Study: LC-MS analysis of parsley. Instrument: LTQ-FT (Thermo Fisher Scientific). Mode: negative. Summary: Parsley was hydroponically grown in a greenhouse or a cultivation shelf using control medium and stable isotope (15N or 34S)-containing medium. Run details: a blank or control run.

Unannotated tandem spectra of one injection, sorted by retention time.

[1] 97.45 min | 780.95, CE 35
762.53   100
763.66   16
736.72   16
694.43   12
550.38   10
761.30   10
705.86   9
580.86   8
720.75   8
505.11   8
507.67   7
593.03   6
722.60   5
663.27   5

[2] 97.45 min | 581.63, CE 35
563.46   100
537.30   32
519.55   26
521.46   14
535.55   12
547.67   12
562.40   11
380.96   10
501.57   9
397.28   9
493.53   9
538.05   9
523.59   8
465.50   8

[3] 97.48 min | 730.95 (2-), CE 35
325.27   100
712.91   44
255.22   41
713.73   36
712.18   28
381.10   24
480.86   23
430.82   23
687.19   22
293.21   21
684.17   19
530.98   16
281.02   13
714.69   13

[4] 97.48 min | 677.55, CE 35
659.21   100
633.58   96
659.86   89
641.26   53
631.74   44
657.12   34
617.50   32
615.75   30
515.31   25
612.94   21
649.40   19
608.88   19
481.36   19
619.04   18

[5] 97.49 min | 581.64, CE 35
563.35   100
537.35   47
519.46   29
535.44   29
523.58   19
493.14   15
521.39   13
564.39   12
280.93   11
381.14   11
545.31   10
453.44   10
536.72   9
465.28   8

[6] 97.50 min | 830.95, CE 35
784.49   100
770.01   36
577.69   34
445.29   29
812.90   29
830.72   29
802.68   24
815.20   24
542.63   23
776.56   23
553.42   22
811.44   21
579.38   20
381.13   17

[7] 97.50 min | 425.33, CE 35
407.30   100
363.48   51
379.41   24
389.34   23
381.23   20
405.17   8
365.24   5
345.30   4
397.18   4
367.41   3
383.11   3
311.41   2
395.44   2
337.39   2

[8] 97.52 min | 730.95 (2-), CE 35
713.47   100
325.23   83
686.61   71
712.55   70
715.34   62
268.93   61
255.36   56
684.93   54
281.01   50
438.10   42
676.57   37
531.06   36
720.14   36
479.23   32

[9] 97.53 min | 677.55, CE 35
659.00   100
615.52   88
659.73   88
633.56   54
641.31   48
616.87   41
632.02   28
592.95   26
391.24   26
619.27   21
573.53   20
657.16   20
637.09   19
308.21   18

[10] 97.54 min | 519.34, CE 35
501.41   100
502.36   36
475.30   35
503.38   35
504.48   16
265.16   9
476.32   8
477.42   6
463.42   3
252.98   2
498.92   2
519.47   2
457.31   2
473.32   1

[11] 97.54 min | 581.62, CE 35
563.49   100
537.54   46
523.40   19
564.51   17
281.12   17
520.98   15
381.26   14
331.08   13
521.59   13
535.21   12
545.59   12
517.54   11
547.47   10
519.47   9

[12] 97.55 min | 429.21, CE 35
411.30   100
410.55   32
414.16   30
393.37   15
371.39   13
143.79   11
396.38   11
354.46   10
383.25   10
385.43   8
368.35   7
158.92   7
409.22   7
367.36   6

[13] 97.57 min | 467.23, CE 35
449.27   100
450.26   23
405.38   5
423.37   5
451.40   5
431.51   2
407.39   2
212.94   1
381.21   1

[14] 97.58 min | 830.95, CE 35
577.36   100
581.09   73
770.67   57
381.02   50
815.37   46
813.59   42
787.56   41
281.04   30
776.74   29
812.66   28
468.90   28
255.09   28
391.31   25
831.10   24

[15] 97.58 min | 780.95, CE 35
762.55   100
734.60   10
763.40   9
761.02   9
370.31   8
722.81   6
736.42   6
713.39   6
721.12   6
781.18   6
735.75   6
726.34   5
658.38   4
330.87   4

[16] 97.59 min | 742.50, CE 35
412.23   100
724.60   14
698.74   4
723.20   3
711.30   3
277.20   3
697.75   3
410.17   2
506.35   2
255.45   2
393.29   2
636.18   2
505.34   2
312.38   1

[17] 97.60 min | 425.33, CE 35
407.45   100
363.30   67
381.51   27
379.38   25
389.44   15
405.04   9
380.75   8
367.30   7
365.25   6
351.21   5
353.38   3
337.22   3
406.21   3
345.43   3

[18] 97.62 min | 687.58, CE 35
641.63   100
627.46   5
668.97   4
669.88   4
651.57   3
633.37   3
667.04   2
576.77   2
670.80   2
597.04   2
498.74   2
687.86   2
671.82   2
415.08   1

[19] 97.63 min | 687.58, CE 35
642.62   100
670.40   7
669.65   7
641.79   6
643.78   6
672.05   6
603.38   4
353.36   4
534.47   4
589.20   3
628.64   3
563.12   3
608.44   3
331.44   2

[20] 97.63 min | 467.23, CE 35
449.26   100
450.30   21
423.43   6
451.40   4
405.69   4
422.74   2
421.25   2
409.43   1
407.15   1
404.96   1
431.56   1

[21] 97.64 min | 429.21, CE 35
411.33   100
414.37   18
393.23   15
410.44   13
175.97   10
366.44   9
370.96   9
385.33   9
396.44   9
413.28   8
369.44   7
158.92   5
160.99   5
391.98   5

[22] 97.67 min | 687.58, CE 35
641.61   100
669.42   7
671.22   3
643.50   3
666.91   2
557.41   2
411.30   2
461.73   1
386.97   1
433.11   1
591.07   1
447.79   1
627.06   1

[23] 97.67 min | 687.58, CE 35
642.60   100
671.77   4
627.61   3
669.07   3
515.35   3
672.76   2
414.21   2
648.89   2
617.71   2
396.32   2
652.28   2
669.93   2
606.18   1
620.17   1

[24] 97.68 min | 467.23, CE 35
449.22   100
450.28   21
423.47   5
405.48   4
451.38   2
422.51   2
421.30   2
409.60   1
407.31   1

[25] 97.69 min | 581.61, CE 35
563.48   100
537.34   32
564.47   24
535.57   22
521.41   22
381.13   22
519.42   20
545.10   18
513.00   17
467.41   14
547.77   13
522.93   12
560.90   12
331.18   12

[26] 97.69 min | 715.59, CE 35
699.63   100
461.45   52
697.52   7
669.44   4
255.43   2
654.57   2
543.43   2
671.52   1
647.62   1
695.79   1
438.54   1
503.08   1
679.01   1

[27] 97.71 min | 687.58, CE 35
641.62   100
669.49   6
627.25   3
643.21   3
671.65   2
670.53   2
666.92   2
457.57   2
393.40   1
603.12   1
599.17   1
306.32   1
295.03   1
413.40   1

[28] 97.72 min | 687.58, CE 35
642.62   100
641.99   10
670.36   5
593.65   4
602.15   4
652.39   3
614.67   3
551.05   2
645.23   2
672.35   2
669.56   2
649.16   2
616.63   2
480.56   2

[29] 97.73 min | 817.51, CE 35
538.38   100
537.26   73
562.27   45
800.23   39
561.23   31
774.62   18
563.28   11
539.41   10
782.31   9
758.32   8
800.89   8
772.25   7
756.89   6
609.59   6

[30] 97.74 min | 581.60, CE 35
563.36   100
521.56   35
537.33   32
523.45   22
535.29   22
545.38   20
491.40   18
281.02   16
507.58   15
564.72   13
493.62   12
561.07   12
331.10   12
519.58   12

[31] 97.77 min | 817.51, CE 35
538.38   100
537.41   87
561.41   52
562.26   51
772.26   23
799.79   20
798.32   16
774.72   13
772.92   12
563.49   10
800.69   8
750.12   8
342.32   7
279.39   6

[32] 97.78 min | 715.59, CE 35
699.59   100
461.32   39
697.41   4
438.23   3
669.81   3
669.06   2
463.32   2
467.29   2
679.28   2
700.20   2
683.58   1
639.56   1

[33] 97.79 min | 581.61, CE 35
563.60   100
281.12   29
535.21   29
537.46   23
519.42   23
562.98   22
521.33   20
381.28   16
545.63   15
512.84   14
493.36   13
561.17   11
543.03   10
564.61   10

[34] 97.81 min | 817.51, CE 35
537.43   100
561.37   39
538.44   17
799.25   9
562.46   7
755.75   3
771.23   3
689.00   3
799.89   2
579.49   2
774.72   2
729.67   2
449.50   2
543.21   2

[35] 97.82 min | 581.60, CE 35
563.59   100
521.60   26
537.46   25
535.30   19
564.48   17
545.45   13
477.43   12
331.17   12
493.43   10
523.42   8
547.53   8
483.65   6
519.53   6
527.21   6

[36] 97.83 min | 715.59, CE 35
699.65   100
461.38   33
697.74   5
669.37   4
695.15   2
439.42   2
438.53   2
671.76   1
423.25   1
683.98   1
447.25   1
493.62   1

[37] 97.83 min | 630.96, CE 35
612.35   100
613.54   79
331.18   59
569.78   55
585.37   53
570.77   46
280.97   46
614.33   44
597.08   42
594.53   39
587.65   38
430.95   37
380.86   30
573.29   23

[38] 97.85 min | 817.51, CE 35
537.35   100
561.40   60
538.45   14
773.53   8
562.23   6
555.41   5
799.51   4
475.19   4
579.46   3
717.29   2
486.59   2
732.98   2
279.44   2
781.03   2

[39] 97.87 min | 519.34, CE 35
501.33   100
475.37   38
503.36   36
502.32   29
265.12   15
504.42   14
476.27   7
264.51   5
417.57   3
465.41   3
463.38   2
499.76   2
478.03   2
249.04   2

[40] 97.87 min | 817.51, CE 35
537.38   100
538.30   54
562.40   53
561.27   30
772.23   26
782.65   17
563.31   13
728.14   9
800.38   9
555.17   7
783.64   7
550.20   7
773.69   7
799.52   6

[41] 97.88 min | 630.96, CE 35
613.36   100
587.56   47
597.10   46
595.36   39
612.43   36
381.13   36
571.37   26
281.13   25
218.95   24
584.45   18
583.57   18
558.09   18
188.22   15
457.47   13

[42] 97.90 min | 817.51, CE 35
537.31   100
561.38   70
538.41   16
562.29   9
799.55   5
771.52   4
579.41   3
773.86   2
757.18   2
255.46   2
772.88   2
580.31   2
817.78   2
251.05   2

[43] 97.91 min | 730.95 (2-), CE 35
325.16   100
713.67   56
712.39   50
687.50   48
612.03   39
255.22   35
684.05   31
218.91   28
469.31   22
481.17   21
686.52   18
603.73   18
596.94   18
281.02   17

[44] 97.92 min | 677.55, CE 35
659.49   100
633.46   38
619.70   34
631.70   27
615.77   26
656.84   22
677.64   14
549.59   12
637.19   12
440.25   12
579.70   11
592.92   11
641.90   11
630.96   10

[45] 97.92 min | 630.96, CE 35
612.37   100
587.40   41
613.23   40
590.97   33
586.29   22
281.08   14
583.99   13
461.30   13
319.11   13
330.99   12
430.97   11
597.27   11
611.12   11
621.90   11

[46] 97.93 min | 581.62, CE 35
563.58   100
537.42   43
519.48   26
523.46   19
562.90   16
535.33   16
521.53   14
564.46   14
551.95   12
581.27   11
545.43   11
507.48   10
493.31   8
465.61   7

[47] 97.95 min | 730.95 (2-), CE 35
325.22   100
712.70   98
331.15   63
293.19   51
380.96   51
713.52   50
281.14   50
255.36   47
687.57   42
423.47   41
714.57   30
684.26   27
479.05   23
668.00   22

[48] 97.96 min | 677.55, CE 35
659.60   100
619.47   39
633.58   33
613.00   25
658.29   17
641.24   14
477.56   14
255.27   13
615.88   12
579.71   12
615.08   11
505.58   10
589.56   10
571.60   10

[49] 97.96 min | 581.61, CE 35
563.47   100
521.25   28
519.51   28
545.30   25
523.63   22
537.52   21
564.29   14
281.11   13
513.36   12
535.44   12
423.63   12
433.70   12
507.53   11
553.11   11

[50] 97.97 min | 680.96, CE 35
662.95   100
662.30   68
663.86   49
473.46   29
636.03   26
381.10   24
393.23   21
621.10   20
622.81   18
621.76   16
641.90   16
548.79   15
563.49   15
657.31   15

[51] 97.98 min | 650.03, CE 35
605.38   100
631.52   62
587.68   47
603.82   41
632.56   34
591.48   30
589.48   29
453.48   21
606.56   20
585.69   15
595.51   14
569.62   13
575.57   13
594.46   13

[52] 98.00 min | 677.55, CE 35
659.54   100
615.64   48
633.49   28
631.47   23
609.06   20
658.33   20
641.53   20
643.12   11
582.57   9
574.03   8
450.51   8
545.47   8
465.93   8
360.20   8

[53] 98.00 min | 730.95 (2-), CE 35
325.26   100
712.83   82
281.05   80
713.61   59
431.19   47
293.16   44
269.17   41
380.91   36
369.10   36
714.78   35
255.27   29
710.18   28
619.28   26
702.87   25

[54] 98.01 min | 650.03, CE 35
631.55   100
591.48   37
605.65   32
603.44   28
613.57   27
632.57   27
587.60   24
588.68   20
595.52   19
606.56   18
589.44   17
607.91   12
630.17   10
326.38   10

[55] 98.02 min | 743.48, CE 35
681.05   100
508.43   50
507.32   35
509.32   32
414.34   23
413.24   20
727.34   16
255.03   13
415.28   11
726.19   8
279.64   7
701.06   7
281.47   6
698.64   5

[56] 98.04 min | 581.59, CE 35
563.42   100
507.48   28
521.60   25
537.07   23
547.24   23
537.73   20
519.59   17
535.60   13
545.40   11
553.00   9
520.92   8
564.55   8
523.59   7
431.17   6

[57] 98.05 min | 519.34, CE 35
501.41   100
475.38   40
503.38   30
502.40   29
504.41   14
476.42   12
265.17   11
477.50   5
499.19   4
461.31   3
266.19   3
473.25   2
457.38   2
491.30   2

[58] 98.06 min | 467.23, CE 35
449.30   100
450.29   26
423.43   6
405.53   5
409.40   2
451.28   2
407.41   2
421.38   2
431.50   1
393.31   1
404.82   1
422.51   1

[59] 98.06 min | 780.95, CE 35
762.52   100
763.41   24
736.25   9
331.12   8
734.78   6
744.32   5
657.27   5
419.06   5
531.18   4
389.38   4
647.79   4
742.40   4
280.92   4
603.87   4

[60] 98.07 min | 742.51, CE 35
412.34   100
724.62   14
723.89   5
279.29   4
505.44   4
681.36   3
699.13   3
697.92   2
410.36   2
471.42   2
342.93   2
489.23   1
625.61   1
338.71   1

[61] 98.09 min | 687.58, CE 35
641.64   100
669.34   8
671.43   7
655.33   2
627.59   2
413.25   2
257.37   2
353.31   1
599.66   1
459.60   1
637.22   1
623.00   1
481.47   1
643.69   1

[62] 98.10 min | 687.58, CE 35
642.79   100
641.99   22
671.79   10
670.40   10
673.02   8
644.49   7
606.19   5
294.33   5
579.36   4
679.85   4
626.14   4
369.84   3
296.86   3
569.69   3

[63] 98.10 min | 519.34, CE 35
501.41   100
475.34   45
503.38   44
502.35   35
504.38   16
476.38   14
265.10   13
463.02   3
266.11   3
431.08   2
499.22   2
519.68   2
451.48   2
477.40   1

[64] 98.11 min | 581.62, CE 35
563.49   100
519.44   41
523.36   25
564.47   25
537.50   20
330.92   16
521.46   16
507.53   15
280.98   15
477.51   14
547.47   14
538.42   14
535.58   13
512.90   11

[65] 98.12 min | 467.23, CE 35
449.28   100
450.32   23
423.51   5
405.46   4
451.23   2
421.49   2
404.83   1
409.51   1
431.25   1
422.35   1

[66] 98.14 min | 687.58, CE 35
641.61   100
669.35   4
671.31   4
651.29   4
643.26   2
607.61   2
297.38   2
687.50   2
667.08   1
557.47   1
672.14   1
275.11   1
622.74   1
411.39   1

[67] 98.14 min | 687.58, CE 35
642.52   100
672.40   8
671.25   4
628.76   4
652.85   3
684.81   3
644.89   2
559.00   2
434.45   2
579.09   2
608.34   2
669.19   2
281.02   2
413.33   2

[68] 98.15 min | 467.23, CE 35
449.32   100
450.26   19
423.46   7
405.44   7
451.31   3
422.60   2
407.32   2
213.02   2
421.36   1
437.58   1

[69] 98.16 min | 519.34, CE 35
501.36   100
502.37   42
503.42   34
475.33   31
504.41   12
265.16   11
476.36   10
477.32   4
266.17   3
451.27   3
465.14   2
431.45   2
459.29   2
499.52   2

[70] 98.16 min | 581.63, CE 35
563.46   100
537.41   30
521.52   15
519.52   13
465.45   12
545.41   9
538.48   9
381.10   8
512.71   7
507.46   7
477.43   7
449.19   7
491.32   7
522.98   7

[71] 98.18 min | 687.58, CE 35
641.57   100
669.35   5
642.20   3
651.41   3
671.14   2
671.95   2
625.93   2
465.33   2
667.06   2
643.26   2
603.24   2
687.82   2
469.05   2
255.16   1

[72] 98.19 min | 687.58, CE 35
642.78   100
642.13   16
643.91   4
670.16   4
628.63   4
671.83   3
668.00   3
649.02   3
434.94   3
616.35   3
670.91   3
620.48   2
412.09   2
508.65   2

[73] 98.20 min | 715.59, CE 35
699.66   100
461.46   40
697.16   4
669.55   3
681.44   2
679.30   2
543.23   1
683.34   1
655.47   1
602.62   1
467.63   1

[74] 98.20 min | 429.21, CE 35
411.32   100
414.36   25
393.17   18
369.32   15
410.18   14
384.98   11
385.86   8
413.27   8
176.04   8
382.55   7
339.30   6
368.32   5
158.91   5
408.85   5

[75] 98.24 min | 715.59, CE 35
699.61   100
461.34   46
697.44   4
671.45   2
683.52   1
291.36   1
629.48   1
698.44   1

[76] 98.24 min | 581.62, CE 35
563.51   100
519.47   20
521.66   18
520.87   16
523.34   15
537.64   12
536.96   12
535.70   11
493.62   11
381.14   10
281.01   9
507.69   9
545.25   8
483.54   7

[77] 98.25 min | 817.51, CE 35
537.36   100
538.36   93
561.38   47
562.49   42
772.52   20
799.52   15
539.54   15
800.72   8
798.06   8
535.05   7
768.41   4
606.17   4
758.65   4
774.87   3

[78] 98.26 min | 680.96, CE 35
662.48   100
663.61   36
279.31   28
637.63   27
599.42   16
621.51   13
619.50   12
575.39   12
592.79   12
563.81   11
661.17   11
405.17   10
435.47   10
431.04   9

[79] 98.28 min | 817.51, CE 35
537.39   100
561.39   45
538.44   12
755.56   6
562.41   5
759.87   3
771.52   3
773.76   3
743.33   3
255.29   3
757.73   3
798.88   2
756.99   2
763.47   2

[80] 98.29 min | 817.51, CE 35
537.37   100
538.38   75
562.43   37
561.38   32
733.86   23
772.35   22
799.79   19
539.20   15
800.65   8
753.52   6
579.30   5
563.59   5
758.85   4
774.04   4

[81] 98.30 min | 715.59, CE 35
699.60   100
461.35   46
697.37   4
669.64   2
679.29   2
700.27   1
467.37   1

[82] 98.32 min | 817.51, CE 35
537.34   100
561.34   53
538.34   15
562.42   9
799.01   5
579.37   5
279.26   4
807.52   4
555.31   3
752.94   3
774.07   3
755.71   3
749.22   2
781.34   2

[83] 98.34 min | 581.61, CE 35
563.51   100
537.48   34
535.33   25
564.50   18
519.47   17
521.79   16
523.33   15
547.14   11
465.46   9
513.21   9
381.24   9
331.02   8
463.35   8
538.70   8

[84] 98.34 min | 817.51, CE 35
538.32   100
537.29   85
561.41   58
562.44   51
799.94   15
772.22   14
800.74   12
563.47   10
758.77   8
690.82   7
771.52   6
783.73   5
773.19   5
647.92   4

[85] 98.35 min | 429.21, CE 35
411.34   100
410.37   32
414.28   16
393.28   12
385.52   11
369.21   11
158.84   10
143.86   10
366.26   10
396.22   7
412.26   6
176.80   6
353.74   5
382.54   5

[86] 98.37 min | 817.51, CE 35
537.28   100
561.36   51
538.33   15
799.64   6
562.50   5
798.28   4
797.03   3
579.35   2
773.69   2
381.54   2
279.40   2
743.28   2
755.09   2
771.78   2

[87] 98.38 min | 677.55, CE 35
659.37   100
633.60   75
615.53   27
631.46   24
421.27   21
660.22   20
619.62   19
641.53   17
617.70   16
661.12   15
610.20   13
254.07   12
613.18   11
616.89   11

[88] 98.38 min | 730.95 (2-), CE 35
712.53   100
325.14   92
713.34   73
281.01   58
442.63   39
687.44   37
684.37   32
381.12   29
711.25   27
293.16   26
423.36   26
275.29   20
331.29   20
480.98   20

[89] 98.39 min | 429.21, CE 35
410.78   100
411.46   70
414.06   22
393.41   17
369.32   17
143.91   15
158.97   15
366.42   12
396.00   12
160.88   12
177.01   11
382.86   10
175.91   9
343.00   8

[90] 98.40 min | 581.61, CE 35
563.51   100
537.38   39
521.40   22
523.54   20
535.24   19
519.51   18
564.45   15
562.88   14
381.00   12
433.34   10
547.69   8
507.61   7
581.28   7
479.61   7

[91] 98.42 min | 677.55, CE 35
659.59   100
633.55   49
615.49   34
641.44   23
619.28   19
617.50   15
631.40   14
437.45   14
593.41   14
657.03   12
560.94   11
612.94   10
658.37   9
647.63   8
